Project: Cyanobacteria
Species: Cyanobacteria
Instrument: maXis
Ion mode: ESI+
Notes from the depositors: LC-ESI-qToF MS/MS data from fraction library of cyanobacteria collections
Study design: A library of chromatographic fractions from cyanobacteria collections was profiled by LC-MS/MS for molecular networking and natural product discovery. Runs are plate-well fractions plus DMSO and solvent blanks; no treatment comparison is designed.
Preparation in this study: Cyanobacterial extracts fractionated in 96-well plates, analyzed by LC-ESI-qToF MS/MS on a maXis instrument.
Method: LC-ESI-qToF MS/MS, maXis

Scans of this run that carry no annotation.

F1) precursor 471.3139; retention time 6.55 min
{469.285, 1000},
{341.169, 894},
{313.187, 479},
{439.283, 450},
{440.285, 438},
{441.285, 426},
{359.214, 402},
{429.288, 355},
{451.268, 343},
{150.053, 337},
{411.288, 337},
{183.131, 332},
{312.877, 332},
{105.068, 325},
{257.102, 320},
{172.038, 314},
{181.128, 314},
{425.215, 314}

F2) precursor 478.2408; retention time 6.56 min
{197.151, 1000},
{354.217, 930},
{133.085, 861},
{310.165, 861},
{221.136, 820},
{357.062, 820},
{215.174, 792},
{417.291, 792},
{301.215, 778},
{460.297, 778},
{475.390, 764},
{226.909, 750},
{257.098, 736},
{255.090, 722},
{437.077, 722},
{162.098, 695},
{250.174, 681},
{183.118, 667}

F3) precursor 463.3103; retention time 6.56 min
{257.109, 1000},
{353.207, 729},
{461.286, 644},
{227.094, 636},
{397.185, 551},
{409.315, 543},
{311.126, 534},
{321.202, 508},
{382.075, 500},
{195.061, 492},
{302.217, 483},
{264.084, 475},
{191.141, 466},
{381.286, 466},
{408.176, 466},
{141.051, 458},
{142.063, 458},
{208.943, 458}

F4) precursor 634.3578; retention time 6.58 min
{319.225, 1000},
{297.237, 227},
{337.230, 227},
{449.185, 225},
{369.176, 187},
{371.197, 166},
{235.129, 162},
{320.223, 153},
{262.178, 151},
{320.218, 145},
{417.669, 141},
{288.154, 128},
{364.285, 122},
{347.292, 120},
{156.073, 116},
{213.167, 116},
{253.785, 114},
{512.222, 114}

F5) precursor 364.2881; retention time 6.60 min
{262.175, 1000},
{207.100, 510},
{193.143, 410},
{234.145, 349},
{346.272, 349},
{263.176, 332},
{150.090, 278},
{179.129, 237},
{222.147, 237},
{347.273, 207},
{319.236, 171},
{177.124, 161},
{298.238, 154},
{319.263, 154},
{335.258, 144},
{111.049, 139},
{194.145, 139},
{193.112, 137}

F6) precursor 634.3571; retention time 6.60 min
{319.222, 1000},
{634.350, 632},
{369.173, 175},
{320.231, 103},
{280.127, 87},
{297.244, 84},
{337.226, 84},
{317.211, 78},
{321.240, 66},
{364.286, 66},
{240.936, 64},
{281.136, 63},
{355.226, 61},
{496.299, 56},
{617.456, 55},
{151.113, 54},
{179.103, 54},
{312.244, 54}

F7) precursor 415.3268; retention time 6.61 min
{337.234, 1000},
{397.305, 265},
{338.235, 244},
{413.308, 198},
{413.233, 188},
{177.125, 153},
{398.307, 137},
{320.232, 130},
{247.161, 122},
{379.291, 119},
{395.284, 111},
{171.019, 104},
{283.098, 104},
{319.222, 104},
{138.105, 103},
{157.105, 101},
{121.065, 98},
{196.102, 98}

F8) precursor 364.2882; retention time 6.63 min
{193.142, 1000},
{346.273, 665},
{222.144, 336},
{262.178, 302},
{207.099, 291},
{208.129, 197},
{248.158, 157},
{247.079, 155},
{319.222, 149},
{178.116, 143},
{136.072, 139},
{192.138, 139},
{234.146, 129},
{347.278, 126},
{164.102, 108},
{337.225, 108},
{209.136, 102},
{210.141, 98}

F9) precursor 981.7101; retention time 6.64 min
{667.447, 1000},
{353.199, 769},
{211.063, 546},
{229.072, 522},
{335.188, 458},
{668.450, 441},
{371.208, 248},
{383.169, 229},
{247.084, 218},
{359.216, 210},
{336.190, 196},
{507.297, 166},
{243.090, 163},
{673.462, 148},
{669.454, 130},
{354.204, 111},
{217.078, 102},
{508.298, 101}

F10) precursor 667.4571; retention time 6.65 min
{353.197, 1000},
{211.061, 735},
{335.189, 575},
{371.207, 525},
{229.074, 453},
{247.084, 372},
{383.169, 294},
{354.202, 234},
{230.076, 210},
{372.215, 206},
{376.221, 185},
{336.190, 163},
{181.051, 146},
{355.210, 135},
{331.224, 132},
{369.182, 132},
{495.302, 124},
{217.069, 121}

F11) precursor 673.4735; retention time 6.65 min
{359.215, 1000},
{337.232, 235},
{360.218, 176},
{361.230, 163},
{364.278, 159},
{341.203, 147},
{338.235, 122},
{151.036, 120},
{257.106, 74},
{188.073, 65},
{187.066, 64},
{217.078, 61},
{177.125, 57},
{343.225, 51},
{215.130, 48},
{298.372, 46},
{185.049, 41},
{343.251, 41}

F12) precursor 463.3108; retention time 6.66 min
{219.091, 1000},
{242.971, 654},
{134.094, 446},
{244.967, 389},
{220.094, 330},
{353.197, 280},
{181.002, 246},
{208.993, 246},
{349.169, 246},
{156.073, 240},
{283.174, 190},
{297.183, 187},
{401.847, 184},
{421.223, 181},
{279.233, 178},
{429.317, 178},
{364.248, 174},
{229.043, 165}

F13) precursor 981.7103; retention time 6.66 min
{667.443, 1000},
{229.072, 872},
{353.197, 612},
{668.446, 576},
{371.208, 572},
{335.188, 553},
{211.062, 449},
{507.300, 424},
{383.172, 342},
{247.085, 257},
{230.076, 214},
{508.303, 164},
{369.194, 139},
{525.313, 130},
{673.460, 120},
{257.104, 115},
{341.198, 105},
{359.216, 101}

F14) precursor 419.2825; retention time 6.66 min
{403.361, 1000},
{211.061, 446},
{337.235, 339},
{142.062, 269},
{193.158, 260},
{145.096, 231},
{199.092, 231},
{265.211, 231},
{121.060, 227},
{127.034, 219},
{187.022, 219},
{206.033, 219},
{225.051, 219},
{275.160, 219},
{188.075, 215},
{353.199, 211},
{279.059, 207},
{229.083, 203}

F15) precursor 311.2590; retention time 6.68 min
{309.236, 1000},
{147.083, 888},
{293.064, 859},
{247.146, 845},
{238.209, 761},
{176.978, 746},
{309.170, 746},
{163.145, 704},
{184.167, 704},
{153.121, 690},
{308.163, 690},
{193.128, 676},
{299.256, 676},
{309.123, 662},
{269.053, 634},
{277.012, 634},
{139.145, 620},
{187.150, 620}

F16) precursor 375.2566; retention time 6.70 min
{335.184, 1000},
{323.156, 445},
{162.139, 431},
{372.207, 424},
{311.126, 409},
{277.211, 394},
{293.053, 380},
{297.240, 380},
{229.075, 372},
{327.921, 372},
{328.163, 372},
{175.074, 365},
{293.172, 365},
{318.109, 358},
{193.023, 350},
{249.148, 350},
{251.072, 350},
{154.197, 343}

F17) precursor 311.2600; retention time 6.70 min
{309.239, 1000},
{110.103, 431},
{289.987, 347},
{181.117, 341},
{273.215, 335},
{155.108, 329},
{201.159, 329},
{159.089, 317},
{137.136, 311},
{111.116, 305},
{101.005, 299},
{269.135, 287},
{141.127, 275},
{211.100, 275},
{135.028, 263},
{191.029, 263},
{252.028, 263},
{309.292, 263}

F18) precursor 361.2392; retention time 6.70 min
{234.145, 1000},
{341.206, 281},
{229.082, 265},
{359.219, 158},
{262.179, 130},
{193.083, 109},
{163.146, 102},
{233.137, 88},
{151.030, 85},
{222.142, 85},
{217.079, 84},
{233.112, 74},
{346.272, 72},
{131.086, 57},
{229.128, 52},
{316.163, 52},
{194.146, 51},
{245.115, 51}

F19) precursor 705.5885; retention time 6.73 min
{364.281, 1000},
{234.146, 734},
{365.285, 266},
{235.148, 155},
{346.269, 77},
{366.287, 74},
{388.279, 35},
{392.286, 35}

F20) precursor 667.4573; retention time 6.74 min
{353.198, 1000},
{335.187, 992},
{229.073, 767},
{211.063, 753},
{371.209, 584},
{247.084, 433},
{346.270, 330},
{507.297, 214},
{364.282, 189},
{336.188, 168},
{354.204, 157},
{423.169, 148},
{193.052, 146},
{369.190, 142},
{383.170, 136},
{215.059, 123},
{376.215, 123},
{199.060, 113}

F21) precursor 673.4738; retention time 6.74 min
{359.216, 1000},
{229.079, 507},
{364.282, 420},
{234.146, 275},
{360.218, 239},
{341.203, 209},
{361.233, 155},
{347.277, 86},
{230.084, 84},
{193.084, 80},
{337.234, 71},
{365.283, 69},
{331.225, 66},
{339.245, 60},
{357.208, 60},
{363.156, 58},
{314.210, 56},
{207.098, 54}

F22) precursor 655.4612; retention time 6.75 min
{337.234, 1000},
{207.098, 753},
{338.237, 635},
{341.204, 422},
{208.101, 266},
{346.270, 162},
{339.246, 158},
{234.146, 100},
{364.284, 99},
{343.222, 86},
{319.221, 74},
{311.258, 64},
{340.257, 63},
{653.318, 57},
{341.251, 49},
{209.107, 48},
{375.244, 41},
{636.448, 41}

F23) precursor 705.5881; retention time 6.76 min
{364.279, 1000},
{234.144, 645},
{365.282, 170},
{348.290, 113},
{346.273, 105},
{359.221, 101},
{235.147, 88},
{366.284, 78},
{362.242, 70},
{388.252, 68},
{375.257, 66},
{246.223, 64},
{435.289, 64},
{322.148, 61},
{609.381, 61},
{629.338, 61},
{151.091, 58},
{347.282, 58}

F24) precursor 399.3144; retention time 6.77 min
{399.308, 1000},
{319.223, 445},
{211.063, 296},
{320.226, 173},
{221.139, 127},
{187.126, 117},
{397.292, 113},
{260.170, 111},
{129.057, 106},
{209.044, 106},
{133.104, 104},
{279.057, 102},
{275.111, 100},
{300.228, 100},
{157.095, 96},
{165.100, 94},
{291.206, 94},
{155.083, 92}

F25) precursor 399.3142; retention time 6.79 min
{319.225, 1000},
{229.083, 356},
{320.226, 293},
{223.117, 264},
{135.048, 243},
{305.236, 234},
{119.086, 222},
{285.206, 222},
{323.252, 222},
{370.278, 222},
{161.093, 218},
{129.070, 213},
{396.241, 213},
{97.063, 209},
{292.218, 209},
{322.240, 209},
{235.150, 205},
{262.095, 205}

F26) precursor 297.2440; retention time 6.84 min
{279.230, 1000},
{261.219, 777},
{123.112, 734},
{183.137, 698},
{251.235, 518},
{226.125, 496},
{285.168, 489},
{166.058, 482},
{277.168, 453},
{220.219, 446},
{233.234, 446},
{244.134, 431},
{264.146, 417},
{169.157, 410},
{234.903, 410},
{215.116, 403},
{243.209, 403},
{280.233, 403}

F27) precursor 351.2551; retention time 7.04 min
{333.292, 1000},
{151.092, 630},
{349.183, 548},
{95.085, 474},
{181.058, 459},
{313.194, 407},
{315.738, 393},
{334.299, 393},
{112.117, 378},
{221.144, 378},
{189.039, 356},
{235.205, 348},
{247.082, 348},
{339.270, 341},
{249.142, 333},
{163.105, 319},
{255.131, 319},
{286.217, 311}

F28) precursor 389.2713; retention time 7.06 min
{311.254, 1000},
{312.253, 232},
{173.089, 109},
{302.224, 107},
{195.106, 97},
{385.963, 95},
{229.067, 90},
{319.139, 85},
{356.254, 85},
{303.207, 83},
{379.271, 83},
{149.021, 82},
{250.178, 80},
{262.176, 80},
{260.191, 78},
{387.102, 78},
{341.230, 75},
{119.088, 72}

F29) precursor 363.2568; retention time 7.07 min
{235.129, 1000},
{275.160, 414},
{223.131, 124},
{234.149, 109},
{276.166, 106},
{107.048, 98},
{291.270, 97},
{236.141, 91},
{205.156, 88},
{280.881, 83},
{324.004, 83},
{251.167, 81},
{325.262, 81},
{239.054, 79},
{167.061, 76},
{347.253, 76},
{207.105, 75},
{241.201, 75}

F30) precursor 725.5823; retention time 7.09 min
{437.302, 1000},
{311.254, 356},
{438.302, 339},
{355.278, 259},
{435.286, 160},
{356.279, 151},
{312.257, 100},
{297.240, 74},
{439.319, 72},
{313.256, 56},
{700.079, 54},
{217.184, 48},
{229.073, 48},
{440.304, 48},
{671.538, 48},
{203.103, 47},
{722.838, 47},
{706.429, 46}
